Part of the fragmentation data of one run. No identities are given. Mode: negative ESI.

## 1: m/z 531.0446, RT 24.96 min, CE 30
[85.2189, 31]
[87.7532, 25]
[114.2368, 26]
[121.0297, 50]
[203.0336, 100]
[393.6065, 26]

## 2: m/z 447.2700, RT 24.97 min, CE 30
[53.0745, 19]
[59.0136, 27]
[61.9886, 21]
[104.1095, 20]
[119.9472, 39]
[141.0163, 41]
[178.9452, 20]
[264.7045, 18]
[279.9840, 25]
[283.2657, 100]
[365.2685, 58]
[432.3458, 21]

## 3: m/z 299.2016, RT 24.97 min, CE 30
[57.9738, 15]
[59.0139, 51]
[217.0037, 46]
[239.1604, 24]
[299.2016, 100]

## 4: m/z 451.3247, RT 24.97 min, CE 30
[61.9883, 18]
[121.0293, 100]
[139.1326, 9]
[141.0168, 15]
[146.9662, 23]
[206.0074, 13]
[228.9954, 11]

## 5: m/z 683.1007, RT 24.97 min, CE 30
[78.9585, 77]
[82.9016, 84]
[142.9073, 100]
[312.3264, 86]
[350.2431, 90]
[363.2699, 90]
[534.1088, 85]

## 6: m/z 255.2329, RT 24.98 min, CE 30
[255.1621, 1]
[255.2042, 3]
[255.2330, 100]
[255.2868, 1]
[255.3037, 1]

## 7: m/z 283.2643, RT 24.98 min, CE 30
[118.9692, 1]
[283.2643, 100]

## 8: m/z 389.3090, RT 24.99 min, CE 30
[59.0139, 100]
[61.9882, 3]
[100.9333, 1]
[143.9914, 6]

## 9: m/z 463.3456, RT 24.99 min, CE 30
[59.0139, 34]
[119.9476, 14]
[217.0011, 17]
[283.2654, 100]

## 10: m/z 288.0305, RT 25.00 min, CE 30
[59.0139, 100]
[61.9883, 2]
[185.9622, 2]
[203.9730, 15]
[227.9731, 17]
[228.9805, 4]

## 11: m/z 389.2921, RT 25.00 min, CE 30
[59.0138, 100]
[61.9885, 3]
[100.9337, 1]
[143.9915, 5]

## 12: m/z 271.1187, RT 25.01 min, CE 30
[59.0138, 100]
[105.8893, 78]
[217.1330, 87]

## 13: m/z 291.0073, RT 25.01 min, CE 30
[53.0774, 4]
[59.0139, 12]
[61.9883, 100]
[127.0017, 15]
[141.0175, 5]
[184.9548, 5]

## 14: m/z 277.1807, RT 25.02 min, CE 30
[59.6340, 17]
[68.0786, 17]
[88.6641, 19]
[277.1836, 100]

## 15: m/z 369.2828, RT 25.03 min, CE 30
[56.9293, 22]
[59.0139, 77]
[61.9884, 45]
[99.0088, 41]
[119.9173, 23]
[141.0176, 28]
[146.9662, 27]
[157.8150, 22]
[228.1886, 27]
[331.9363, 21]
[369.2830, 100]

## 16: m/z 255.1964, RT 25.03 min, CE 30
[50.9492, 100]

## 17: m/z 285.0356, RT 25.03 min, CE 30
[57.0126, 4]
[59.0138, 20]
[62.9912, 4]
[121.0294, 100]
[141.0169, 8]
[203.0322, 27]

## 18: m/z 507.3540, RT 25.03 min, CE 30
[59.0138, 100]
[118.9376, 23]
[119.9471, 24]
[146.9666, 23]
[178.9886, 23]
[447.3298, 32]

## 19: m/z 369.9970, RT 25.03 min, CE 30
[59.0139, 100]
[59.9535, 21]
[61.9883, 53]
[79.1135, 23]
[141.0179, 64]
[272.3343, 29]
[287.9963, 28]
[307.1237, 20]

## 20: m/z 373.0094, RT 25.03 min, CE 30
[53.0601, 19]
[59.0139, 55]
[61.9883, 100]
[69.9207, 20]
[127.0012, 45]
[141.0166, 45]
[146.9663, 30]
[177.1252, 21]

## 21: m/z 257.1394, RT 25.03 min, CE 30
[92.9281, 100]

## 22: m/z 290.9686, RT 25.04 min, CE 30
[59.0138, 17]
[61.9883, 100]
[91.0545, 4]
[127.0011, 9]
[141.0180, 9]
[207.9622, 5]

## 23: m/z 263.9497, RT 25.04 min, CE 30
[54.9147, 91]
[91.2962, 97]
[154.2675, 91]
[179.0139, 98]
[183.8827, 100]

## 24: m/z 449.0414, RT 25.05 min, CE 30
[59.0138, 10]
[61.9882, 7]
[116.9722, 1]
[119.9470, 6]
[121.0294, 61]
[121.9438, 2]
[141.0169, 36]
[143.9911, 2]
[146.9658, 3]
[203.0326, 100]
[269.2490, 2]
[283.2629, 2]
[284.2676, 7]
[285.0351, 2]
[366.2697, 6]
[367.2735, 1]
[389.2563, 5]
[406.2877, 2]
[407.2816, 3]

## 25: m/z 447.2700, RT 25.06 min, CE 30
[59.0137, 33]
[61.9889, 24]
[81.9954, 21]
[118.9698, 38]
[119.9472, 52]
[141.0167, 26]
[283.2661, 100]
[332.2894, 22]
[365.2681, 77]

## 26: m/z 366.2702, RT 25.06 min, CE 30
[61.9883, 16]
[119.9469, 68]
[121.0292, 100]
[143.9248, 14]
[143.9919, 17]
[203.0333, 49]
[278.1424, 14]
[284.2692, 54]
[305.9837, 15]

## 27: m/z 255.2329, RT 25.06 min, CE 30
[255.1617, 1]
[255.2043, 3]
[255.2329, 100]
[255.3037, 1]

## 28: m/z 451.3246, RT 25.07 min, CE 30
[90.1069, 9]
[104.8670, 9]
[121.0296, 100]
[141.0171, 11]
[143.9914, 10]
[177.2171, 9]
[206.0081, 16]
[336.0615, 9]

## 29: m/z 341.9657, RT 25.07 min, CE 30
[61.9882, 22]
[68.9955, 28]
[98.0622, 17]
[112.9852, 100]
[119.9463, 19]

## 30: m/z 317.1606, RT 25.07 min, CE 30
[59.0139, 100]
[70.1017, 31]
[141.0185, 30]
[235.9765, 59]

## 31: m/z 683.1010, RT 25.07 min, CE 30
[82.5743, 85]
[102.3213, 85]
[104.2999, 78]
[275.5092, 100]
[402.3366, 91]
[469.0633, 83]
[545.3400, 89]

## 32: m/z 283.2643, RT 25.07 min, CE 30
[283.2642, 100]
[283.3466, 1]

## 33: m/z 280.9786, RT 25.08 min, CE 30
[78.0046, 21]
[110.0980, 18]
[116.9724, 100]
[141.0161, 23]

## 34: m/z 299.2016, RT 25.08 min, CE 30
[59.0138, 54]
[76.9316, 21]
[112.0145, 25]
[125.9907, 22]
[166.8947, 20]
[217.0030, 57]
[239.1599, 25]
[239.2133, 24]
[299.2025, 100]

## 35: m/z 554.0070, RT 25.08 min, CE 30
[72.8844, 22]
[143.9911, 100]
[193.8983, 24]

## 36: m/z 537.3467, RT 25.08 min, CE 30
[59.0140, 84]
[66.9354, 75]
[78.9686, 69]
[127.0011, 75]
[141.0163, 100]
[146.9666, 97]
[455.1238, 78]
[477.3256, 96]

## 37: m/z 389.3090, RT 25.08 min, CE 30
[59.0139, 100]
[61.9883, 3]
[143.9914, 7]

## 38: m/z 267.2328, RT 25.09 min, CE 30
[61.4548, 7]
[267.2331, 100]

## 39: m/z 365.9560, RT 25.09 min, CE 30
[59.0139, 12]
[61.9879, 6]
[104.0916, 5]
[119.9466, 24]
[143.9918, 7]
[192.9865, 5]
[283.2641, 100]
[284.2686, 29]

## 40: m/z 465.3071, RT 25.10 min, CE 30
[53.3822, 15]
[59.0138, 100]
[79.1881, 16]
[88.0827, 16]
[92.7487, 16]
[104.3347, 17]
[405.2862, 48]

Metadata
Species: Caenorhabditis elegans
Mass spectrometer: Thermo Orbitrap ID-X Tribrid
Preparation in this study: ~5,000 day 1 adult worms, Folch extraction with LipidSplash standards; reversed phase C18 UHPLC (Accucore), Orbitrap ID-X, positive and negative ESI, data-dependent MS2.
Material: whole worms (day 1 adults)
Time: day 1 adult
Method: negative mode lipidomics, C18
Medium: NGM plates with OP50, 51 mM NaCl
Genotype: wild type
Dataset: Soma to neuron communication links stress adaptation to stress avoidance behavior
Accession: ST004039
